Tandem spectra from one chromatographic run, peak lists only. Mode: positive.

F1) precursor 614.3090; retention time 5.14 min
166.0903:360 171.0722:324 185.1443:360 231.1442:297 267.1820:999 278.9973:450 297.1023:351 378.1385:495 393.0079:378 408.2758:360 442.2361:306 500.7413:387 502.8187:333 530.0833:342 532.3835:315 535.2107:306 578.3832:360 606.8080:324

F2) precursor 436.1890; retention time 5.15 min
149.0264:917 151.1177:427 196.1754:363 207.0640:391 208.0683:418 211.0957:618 252.1959:572 253.1970:363 254.2184:536 257.1245:427 275.1680:363 276.1303:373 293.1851:373 384.3397:999 418.2101:472 419.2367:427 419.2594:663 436.1898:546

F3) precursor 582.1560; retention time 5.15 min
103.0610:89 144.0734:77 145.0602:72 213.0723:113 259.0769:999 275.0924:116 301.1046:106 307.0601:122 393.1934:84 400.0831:128 417.1069:449 428.7480:159 435.1188:186 507.1412:165 507.1644:101 509.8798:77 523.4817:174 562.2394:92

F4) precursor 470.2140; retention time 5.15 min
114.0917:823 114.0989:452 149.0242:624 154.1128:407 207.0696:999 222.1514:289 235.1355:315 243.0408:388 243.0824:513 262.1037:434 289.1095:283 320.1771:394 325.2632:598 379.1136:453 383.1914:296 391.2074:296 408.2131:335 445.0060:296

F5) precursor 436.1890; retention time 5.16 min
149.0266:712 150.0303:527 238.1807:564 242.9695:999 245.0504:370 249.0762:388 254.2103:620 258.0764:407 266.1176:463 284.0782:463 323.1440:425 327.1578:416 327.6586:416 354.9698:435 385.2563:388 394.2499:444 407.2104:490 418.1480:472

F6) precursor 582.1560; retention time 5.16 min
151.0280:299 177.0901:277 227.1800:467 259.0759:957 259.0973:380 284.8795:277 305.0918:265 329.1775:293 332.0974:266 348.1660:445 354.2873:288 417.1150:999 418.1058:369 425.9467:315 451.2638:277 507.1542:326 516.8662:337 574.7201:299

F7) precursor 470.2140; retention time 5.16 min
99.0523:555 114.0906:678 131.0883:566 133.1080:988 149.0207:999 149.0274:567 180.1461:822 196.1021:511 207.0676:888 210.1452:466 228.1598:633 268.2123:743 317.6766:455 325.2567:813 343.1596:455 348.7863:811 429.1626:544 455.3450:589

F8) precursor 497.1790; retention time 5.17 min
105.0686:318 130.0942:416 198.1047:309 218.1203:380 241.1577:424 260.1672:318 267.1410:327 273.1778:407 276.1077:327 303.6861:486 309.2718:389 313.1849:468 329.1479:628 361.2882:999 439.1666:504 467.2771:353 480.1366:371 480.3020:380

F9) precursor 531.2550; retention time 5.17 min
149.0228:447 168.0763:400 194.1298:400 207.0698:435 207.0867:412 244.1727:388 245.1429:999 260.1332:482 262.1242:459 265.1078:423 333.2213:647 352.2382:412 390.6643:517 433.1986:470 473.2315:658 476.1930:811 489.8385:447 513.2600:917

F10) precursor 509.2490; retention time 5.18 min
121.1088:618 149.1032:555 160.0687:872 219.1793:523 228.1593:571 248.1248:713 295.1230:650 304.1973:603 322.0824:523 351.1245:809 361.1189:745 376.2113:523 393.1342:539 410.1490:999 429.8735:745 456.2574:856 467.2574:587 492.1859:650

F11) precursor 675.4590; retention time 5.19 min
96.0828:248 183.1535:169 202.1110:231 297.1106:178 311.7568:211 355.1984:380 394.0645:153 394.1139:260 407.1526:173 555.2775:157 570.2597:281 603.2892:157 604.8120:149 627.1587:182 647.0812:190 658.4838:297 670.3198:178 675.4532:999

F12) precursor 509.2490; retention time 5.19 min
114.0915:403 164.0887:309 225.1147:275 239.0390:289 240.1623:437 277.9958:289 279.1353:403 296.1877:309 308.6768:363 389.8149:269 393.1643:336 419.0886:356 420.7230:437 453.2775:302 454.3174:410 463.2505:470 473.3278:282 509.2421:999

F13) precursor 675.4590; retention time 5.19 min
115.0523:87 327.1496:72 343.1689:65 392.9951:76 394.1496:115 437.1395:111 517.1125:82 541.2510:139 573.2963:87 584.4293:200 586.3701:67 587.4783:108 597.3842:76 603.1367:65 644.7930:67 657.3748:65 658.3667:93 675.4496:999

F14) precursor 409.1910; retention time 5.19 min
107.0848:849 176.1186:578 189.0558:524 192.9659:750 204.9789:933 290.2173:461 308.0955:822 312.2255:524 317.1413:425 335.1936:641 352.1981:544 381.1642:497 391.1837:605 391.2082:596 391.2452:641 392.2448:446 392.2641:920 409.1891:999

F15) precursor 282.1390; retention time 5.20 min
107.0843:106 109.0637:87 111.0807:104 121.0301:329 134.0969:159 138.0549:439 138.0686:136 146.0935:83 149.0233:999 149.0308:386 161.0966:83 166.1216:124 179.0634:173 192.1073:81 202.1611:196 220.1703:151 236.1686:205 264.1708:92

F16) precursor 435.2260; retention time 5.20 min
111.0458:355 112.1183:709 149.0165:304 149.0245:287 166.1250:223 173.1380:415 197.0770:228 207.0700:314 208.1746:233 219.1696:355 224.1736:228 252.1966:429 273.0785:243 333.1464:360 334.2212:243 417.2794:299 418.2855:334 435.2272:999

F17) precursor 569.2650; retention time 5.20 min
252.1434:125 273.0502:329 273.0620:999 277.1419:118 284.1116:113 302.1523:128 320.1321:345 320.1463:105 325.1741:133 334.1302:125 419.0812:266 511.2780:111 512.2526:145 534.7574:118 551.2823:118 551.3597:128 552.1846:106 552.2812:113

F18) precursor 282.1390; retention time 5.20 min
79.0574:138 124.0781:138 127.0650:161 132.0852:121 138.0575:183 145.1056:127 149.0211:999 149.0303:570 159.1114:130 178.1211:121 182.0089:119 196.1054:138 201.1108:121 206.0963:130 236.1160:147 236.1608:178 236.1730:254 266.2040:195

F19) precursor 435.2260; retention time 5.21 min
149.0190:256 149.0259:241 167.0376:248 207.0687:518 209.1631:264 251.1269:243 252.1964:999 266.1172:238 268.0036:291 273.1010:301 327.1035:333 354.1484:507 357.1846:259 374.1361:333 400.3204:259 418.1756:257 418.2213:327 435.2261:501

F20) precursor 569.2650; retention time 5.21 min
114.0918:248 232.0675:182 273.0601:999 292.1400:243 305.0414:313 319.2185:230 320.1301:361 354.6671:213 389.0926:243 419.0734:195 445.0580:569 447.1026:300 470.1528:174 528.3893:174 540.3185:182 551.2869:252 552.1075:295 553.1931:226

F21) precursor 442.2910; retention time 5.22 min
114.0915:364 118.9788:143 142.9423:192 150.1341:126 198.1513:175 204.1407:141 207.0648:177 217.1163:165 241.1121:148 256.1884:247 334.1564:173 341.2462:136 370.2559:999 370.2708:554 379.0959:313 403.1736:126 425.2308:202 442.2943:160

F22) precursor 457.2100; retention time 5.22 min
111.0444:139 114.0934:118 150.0311:121 157.0599:168 179.1350:98 216.1615:131 217.1108:103 224.1774:137 257.1731:88 277.2644:999 278.2686:285 358.2560:90 359.2642:356 359.2810:506 360.2793:255 375.2678:267 399.2033:131 457.2151:219

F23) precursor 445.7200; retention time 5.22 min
93.0733:402 102.0709:380 139.0626:423 152.1109:423 176.0990:532 210.1589:999 215.1183:488 223.1462:565 239.1553:510 265.1123:500 268.7184:510 275.0519:456 283.0446:760 284.1367:565 333.1460:619 335.0729:575 373.7523:869 424.3420:391

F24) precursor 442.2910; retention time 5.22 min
100.1164:95 114.0894:401 125.0569:99 133.1009:94 149.0209:86 198.1558:112 227.1712:90 259.0942:169 265.1108:110 321.0685:117 341.2387:165 370.2519:299 370.2642:999 371.2555:116 371.2709:165 400.7681:112 403.1328:128 424.2697:90

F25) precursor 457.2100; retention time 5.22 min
133.0864:73 164.0740:74 207.0635:160 269.1237:68 270.1641:64 277.1696:61 277.2650:999 278.2701:105 284.0858:107 307.2533:108 343.0894:86 357.2431:83 359.2639:117 359.2772:262 360.2663:61 368.2269:74 409.2481:78 421.2460:66

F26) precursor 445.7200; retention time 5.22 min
114.0928:999 120.0854:958 131.0750:450 133.0797:421 133.0895:864 141.1231:879 145.0676:692 160.0785:495 188.1571:495 192.1654:418 213.1997:539 226.1542:681 262.1646:450 265.2722:429 284.1410:604 324.6757:671 361.2630:429 427.1871:659

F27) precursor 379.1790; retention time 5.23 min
112.1105:99 142.0857:248 149.0272:201 151.1413:187 169.0661:127 216.0424:111 233.1213:116 247.1871:102 279.1674:104 291.1377:116 297.1731:130 298.1309:116 321.1659:484 321.1805:276 336.1721:113 341.6812:123 361.1990:999 362.2031:143

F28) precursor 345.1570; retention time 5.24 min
82.0656:30 114.0922:48 147.0989:34 215.1229:66 243.1305:31 250.1323:33 255.1591:115 263.0294:46 263.0700:34 268.2414:51 273.1680:999 274.1701:81 277.1421:34 300.2112:42 305.1416:34 327.0615:37 327.2401:31 345.1601:145

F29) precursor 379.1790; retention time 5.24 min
109.1067:99 110.0191:118 137.0983:91 167.0290:89 197.1748:89 205.0929:116 222.1540:235 247.1887:97 260.1082:89 280.0957:91 280.1597:120 319.1700:155 321.1353:148 321.1675:776 322.1728:125 361.2037:999 362.2020:277 379.1804:387

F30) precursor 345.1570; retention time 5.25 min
69.0002:34 178.0992:76 197.1180:50 203.0491:35 213.2067:106 246.1495:60 255.1596:176 261.1424:37 264.1529:73 264.1826:35 271.1438:53 273.1666:999 273.1780:460 274.1651:97 274.1796:67 287.2002:37 318.2566:130 327.0520:169

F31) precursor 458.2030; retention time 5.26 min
114.0953:370 206.0440:580 254.2130:753 266.2580:341 275.0104:177 292.1300:231 298.1720:219 301.1056:185 321.2496:999 321.2638:208 324.2765:370 329.1385:278 341.1836:181 352.1733:282 353.2015:261 395.1775:193 428.7367:198 440.2252:263

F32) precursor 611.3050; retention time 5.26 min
171.0818:824 247.1223:462 292.0955:562 364.1470:525 365.2053:649 399.2322:674 452.8347:562 471.1203:474 483.2696:487 495.7998:512 522.3834:724 535.2696:999 540.8723:537 568.3249:799 593.4252:624 599.7195:637 602.7887:487 602.8808:612

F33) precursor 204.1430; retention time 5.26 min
105.0694:19 117.0711:22 119.0849:21 121.0847:24 121.0905:39 132.0807:44 132.0875:16 133.0882:29 134.1005:113 144.0790:50 144.0897:51 146.0955:999 147.1013:78 148.0454:22 160.1079:92 160.1173:140 174.1263:93 185.9799:24

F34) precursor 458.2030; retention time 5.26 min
114.0903:308 114.0994:279 120.0842:219 157.0500:279 206.0466:921 206.0828:249 218.0415:308 244.1436:219 254.2135:462 281.1084:249 285.1329:279 295.0372:407 321.2574:999 328.1939:356 376.2781:231 389.2179:368 412.2101:231 418.2012:291

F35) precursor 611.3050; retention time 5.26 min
158.1228:362 277.2217:648 292.1085:395 349.2565:538 363.1959:681 399.1618:450 441.2092:999 453.3431:428 469.2432:450 472.1552:560 473.2094:428 520.3334:362 537.1652:450 538.2358:472 546.5978:516 567.2099:417 575.3568:769 593.2994:626

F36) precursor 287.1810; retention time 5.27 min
78.0333:83 78.0387:54 83.0880:31 91.0565:26 104.0278:22 105.0407:22 105.0468:62 105.0534:35 106.0299:595 107.0343:35 121.0852:27 123.0563:999 124.0568:21 188.1093:28 205.1353:206 206.1223:23 206.1351:22 206.1539:67

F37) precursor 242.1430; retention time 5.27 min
81.0712:203 83.0847:338 84.0958:307 100.1152:455 114.0953:334 124.0782:999 125.0588:257 125.0672:207 134.1010:221 135.1221:334 158.0872:261 161.1101:284 184.0799:331 196.1727:284 199.0983:990 199.1074:601 200.1066:352 224.1052:221

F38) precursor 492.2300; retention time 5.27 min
115.0399:397 131.0548:428 154.1168:286 205.0890:999 219.1429:365 228.0341:270 247.2085:389 289.1505:309 293.0639:412 293.0925:389 295.1028:389 323.2541:365 329.9455:277 353.3557:420 368.1263:325 389.1735:468 444.2547:286 445.2292:373

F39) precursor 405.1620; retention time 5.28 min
122.1080:235 149.0224:235 155.0290:250 161.0992:235 171.1204:255 193.0513:358 201.1392:255 213.0800:363 239.1259:240 258.2031:304 275.3387:279 289.1374:309 347.1426:999 354.6963:329 364.2148:304 387.1671:320 387.1818:460 388.1889:446

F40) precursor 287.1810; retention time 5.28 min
78.0341:55 78.0419:14 83.0857:12 84.0924:28 105.0474:85 106.0293:530 107.0320:35 123.0564:999 124.0565:45 124.0629:31 131.0610:25 147.1311:12 165.0272:14 205.1363:107 206.1220:23 206.1311:53 206.1553:30 244.1383:13

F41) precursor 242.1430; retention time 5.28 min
81.0721:125 96.0810:359 97.0671:361 105.0704:179 114.0888:212 119.0654:114 121.1005:190 124.0776:174 125.0619:155 157.0833:106 165.0292:160 171.0885:98 184.0815:122 199.0965:460 199.1049:999 200.1025:228 224.1116:109 224.1475:122

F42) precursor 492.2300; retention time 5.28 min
152.0699:641 203.0067:814 235.1447:518 270.1641:543 277.2178:518 281.7333:999 283.1891:579 312.1067:974 321.0854:481 324.2155:567 369.0286:604 406.1466:875 407.0483:912 407.1871:604 407.2386:715 412.2229:543 434.1271:555 475.2169:715

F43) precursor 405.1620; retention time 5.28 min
112.1084:256 112.1168:620 124.0788:275 134.1046:476 149.0256:317 173.0931:281 179.1095:342 181.0711:275 239.0998:293 284.1564:262 293.1090:317 303.1688:317 347.1478:324 348.1501:330 369.1823:287 387.1718:999 387.1948:338 389.1558:293

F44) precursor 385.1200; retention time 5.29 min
139.0845:129 146.0626:215 165.0611:107 174.1291:124 180.1141:105 195.0671:121 198.0884:176 212.1690:118 213.0741:999 214.0733:129 246.1592:105 258.1733:118 281.1027:832 294.1168:135 299.1113:472 301.2620:116 344.1414:121 345.1433:322

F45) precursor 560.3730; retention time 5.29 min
165.1310:719 171.1531:526 221.0925:946 229.1624:613 278.1449:806 306.1402:543 349.1579:666 364.1193:771 368.1876:876 388.2295:736 401.1151:578 401.6894:578 435.1161:543 481.2586:999 520.1675:578 542.2545:824 543.1892:964 551.8887:946

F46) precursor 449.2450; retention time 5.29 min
114.0909:783 143.0953:783 149.0234:635 163.0975:500 172.1610:783 214.2082:662 237.0853:540 247.0561:905 258.1949:905 262.0742:689 268.2082:729 275.0833:999 306.1966:823 341.2224:567 377.2592:715 391.1972:769 408.0584:972 446.8368:648

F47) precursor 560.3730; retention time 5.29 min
111.0471:312 130.0555:312 220.0739:552 223.1962:456 233.1817:575 324.1187:376 330.1387:999 374.2622:352 417.1060:392 429.1197:368 461.0855:504 498.3162:320 503.2550:376 521.1606:615 527.3124:328 527.6605:599 552.3924:320 554.6742:312

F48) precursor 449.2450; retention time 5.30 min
114.0920:999 121.0908:389 151.0415:450 181.1025:366 192.1002:351 207.0640:641 209.1716:343 220.1340:648 228.1640:313 247.0540:351 266.2575:313 322.1704:335 396.1991:358 408.1980:503 422.1776:564 431.2119:435 432.2113:320 433.1865:419

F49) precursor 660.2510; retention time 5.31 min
130.0540:290 159.0745:333 206.0934:565 285.2495:854 328.1887:449 349.1639:355 372.1493:442 436.0941:362 470.1442:413 483.9303:290 500.6912:999 514.2404:275 519.2513:290 551.3272:304 588.1454:290 594.8281:471 595.8163:297 626.3203:287

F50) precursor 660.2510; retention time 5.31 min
103.0407:999 312.1614:476 342.2715:523 347.1197:714 359.1638:507 360.2737:603 369.2152:523 373.1921:460 378.2327:555 402.2295:523 495.0377:523 565.2864:587 597.3127:634 617.1750:476 647.0455:460 651.2347:777 651.2983:476 652.9101:682

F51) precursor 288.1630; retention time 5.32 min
95.0877:177 124.0875:126 131.0995:166 188.1219:125 189.1407:128 228.1776:125 230.1159:187 232.0676:140 243.1913:149 244.1394:175 246.0942:142 254.2221:147 258.1499:999 259.1570:125 270.1811:140 272.1695:154 273.1679:163 273.1789:162

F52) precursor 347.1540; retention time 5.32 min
112.1161:524 145.1019:396 152.0718:238 161.1396:384 178.0903:347 178.1018:280 203.1170:256 205.0903:286 209.1253:359 247.1397:475 248.1275:268 259.1943:347 267.1379:335 307.1560:938 329.1969:542 329.2249:999 330.2017:299 334.2563:262

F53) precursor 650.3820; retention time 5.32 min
89.0609:657 133.0850:999 177.1123:358 231.1536:353 232.1587:230 342.2459:201 344.1620:201 351.1438:201 369.1721:201 417.8295:191 435.2911:201 465.3342:441 514.1953:201 560.2907:270 584.9239:422 604.2189:216 613.6214:324 643.4615:216

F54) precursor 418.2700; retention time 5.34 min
156.1003:73 164.1076:63 173.0899:73 205.0547:92 207.0661:91 217.0508:61 221.1539:62 256.0718:82 256.0806:71 284.0699:999 284.0804:364 298.1740:76 312.0586:366 316.9969:66 331.0833:177 338.6619:76 349.1638:94 381.2008:67

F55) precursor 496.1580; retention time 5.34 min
184.0721:242 188.0704:59 195.1091:52 201.1318:55 232.0700:999 233.0771:85 245.0991:49 247.0618:77 247.0762:232 248.0745:59 259.1557:47 265.1184:38 272.0919:37 272.1038:98 272.1174:53 287.1024:48 295.2025:48 427.0629:99

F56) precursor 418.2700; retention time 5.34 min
182.1072:273 190.1216:204 249.0755:285 255.0690:196 263.1322:201 284.0667:999 284.0800:536 301.1456:252 329.0700:340 329.1981:342 330.0783:653 330.0917:364 331.0828:429 341.1856:334 373.7665:212 377.1968:220 377.2602:200 418.2687:485

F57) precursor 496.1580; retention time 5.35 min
160.1023:80 168.0810:66 184.0699:141 184.0800:258 188.0871:103 210.1490:107 223.0984:86 232.0684:999 233.0750:152 247.0698:234 248.0747:96 265.1204:72 272.0901:179 272.1040:182 287.1024:255 312.2234:81 469.2396:82 479.1860:80

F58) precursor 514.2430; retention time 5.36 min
175.1579:496 204.1062:295 210.1479:302 232.0621:374 248.0677:668 259.1543:316 261.0502:410 269.0884:395 271.1753:302 342.9010:309 369.3130:410 411.1490:460 422.3422:302 424.2670:374 442.2272:323 471.3587:999 497.2268:338 506.2531:410

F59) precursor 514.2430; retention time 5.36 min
112.1158:505 140.0796:528 151.1010:448 166.1314:482 201.1225:999 204.1411:505 225.1688:517 230.0866:482 248.1194:540 251.0928:677 336.6551:528 350.2632:494 354.1343:459 386.7241:494 428.9669:976 471.2430:643 472.2590:632 497.2281:448

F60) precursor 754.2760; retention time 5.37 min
120.0837:67 315.1118:999 316.1194:160 316.1512:64 318.1122:117 403.1790:81 437.1841:107 465.1645:72 465.1838:90 466.1904:64 604.2241:124 622.2616:70 649.2332:114 649.2534:107 686.4134:62 706.0876:86 736.2776:83 754.2850:120

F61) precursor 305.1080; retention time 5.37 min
92.0630:92 94.0666:132 108.0836:60 121.0764:127 122.0875:87 131.0536:60 150.0324:55 150.1277:105 177.1363:52 177.1455:126 201.0880:82 223.1451:999 224.1480:117 262.1519:50 276.0983:54 288.1586:67 288.2038:69 292.0371:54

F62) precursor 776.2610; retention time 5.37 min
207.0759:43 304.0742:15 466.1394:14 548.1632:24 605.1134:14 614.8321:19 619.1439:16 629.2220:19 635.2233:14 638.2641:22 661.5026:18 671.2417:14 695.3020:21 735.0031:15 758.2701:40 758.3682:18 758.3846:31 776.2682:999

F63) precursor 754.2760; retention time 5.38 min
93.0762:69 287.1180:93 315.1135:999 316.1112:113 316.1264:219 318.1110:145 414.1555:116 431.1717:122 465.1758:241 465.1934:126 490.3558:85 518.2115:109 536.2401:112 604.2197:94 621.2459:96 649.2417:290 736.2496:74 736.2867:272

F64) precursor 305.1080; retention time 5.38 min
94.0669:91 99.0426:52 121.0776:208 122.0356:67 122.0757:65 122.0865:187 150.1255:92 164.0799:68 173.1238:45 177.1581:58 190.1325:98 217.0658:44 223.1447:999 224.1514:148 246.1874:46 261.1118:47 274.1466:54 288.2098:53

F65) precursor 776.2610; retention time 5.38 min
320.2273:20 348.2610:24 489.1685:20 557.2552:34 586.2391:24 609.2664:21 617.7004:30 645.8076:32 667.2701:20 668.2874:23 671.2227:27 746.3962:42 758.2266:24 759.3804:35 762.1533:52 763.3476:34 767.4752:42 776.2698:999

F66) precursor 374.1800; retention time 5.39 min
99.0806:176 107.0552:144 123.1146:117 201.0577:97 255.1547:283 292.0941:999 293.1064:252 297.1581:128 313.0924:92 313.1943:250 313.2097:234 322.1183:106 329.1524:220 330.1938:108 333.1612:158 333.1847:155 339.1810:95 356.1202:88

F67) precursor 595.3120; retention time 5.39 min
206.8887:542 207.0603:529 225.1828:610 229.1017:475 238.1458:447 265.0963:502 266.1106:447 302.8250:502 325.1147:461 353.1873:461 422.1175:461 435.2747:461 497.3539:488 507.2174:475 522.2175:813 561.2559:475 577.3574:999 578.2726:502

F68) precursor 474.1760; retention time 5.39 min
107.0502:163 137.1040:185 138.1023:174 157.0470:149 175.0434:148 175.0552:401 207.0785:479 207.1335:185 250.1157:460 265.1169:999 287.0096:262 304.0989:216 323.1468:294 341.6719:333 390.1305:153 392.1570:159 407.7869:170 418.3310:305

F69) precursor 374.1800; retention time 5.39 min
81.0488:116 85.0460:182 143.9502:141 162.1106:233 176.0682:119 196.1717:129 199.1087:129 228.0629:123 229.1744:176 239.0711:170 255.1449:138 255.1666:207 275.1377:434 275.1785:119 292.0990:738 292.1884:132 313.2000:999 313.2251:258

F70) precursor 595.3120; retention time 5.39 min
191.1176:476 195.0170:523 229.0597:999 255.1790:523 280.1661:976 285.0552:488 369.1229:418 391.1621:662 394.1880:430 397.2746:709 406.7615:534 446.2023:418 446.6945:453 491.1143:650 499.8209:720 522.7634:407 538.3718:534 568.7941:616

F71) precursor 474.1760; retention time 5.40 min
98.1021:126 100.0555:126 128.0783:150 149.0232:121 157.0459:205 207.0616:193 207.0750:223 233.0857:222 235.1117:112 250.1208:202 265.1089:199 265.1241:999 269.1231:112 375.1786:171 376.2174:115 377.1835:135 416.2555:109 439.2476:112

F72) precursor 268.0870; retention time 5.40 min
79.0534:305 85.0749:203 92.0542:198 100.0763:143 107.0888:289 119.0822:137 120.0442:308 120.0537:135 123.0795:162 133.0959:169 163.1217:118 164.0359:879 164.1292:148 182.0433:624 198.1382:151 206.1169:999 206.1260:358 233.0777:154

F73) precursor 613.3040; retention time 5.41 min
165.0662:375 172.1453:649 180.0821:741 182.0777:516 182.0875:851 240.2078:475 250.1772:325 268.1822:363 268.1958:999 297.1205:341 345.1628:341 364.1912:341 424.3168:333 432.2706:824 440.6509:450 549.3904:616 575.2756:350 595.3395:383

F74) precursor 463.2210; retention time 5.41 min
135.0852:602 157.0533:465 207.0680:715 208.1254:465 208.1401:556 210.0289:465 213.2033:579 253.0378:465 263.0960:556 292.1259:465 324.7600:488 389.1252:681 405.1641:522 423.2047:999 436.3316:568 445.2104:693 446.2336:624 446.2961:624

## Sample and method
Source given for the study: cover crops
Preparation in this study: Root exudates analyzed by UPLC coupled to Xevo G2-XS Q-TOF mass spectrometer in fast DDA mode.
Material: root exudate
Data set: CoverCrop RootExudates LCMS/MS DDA
Repository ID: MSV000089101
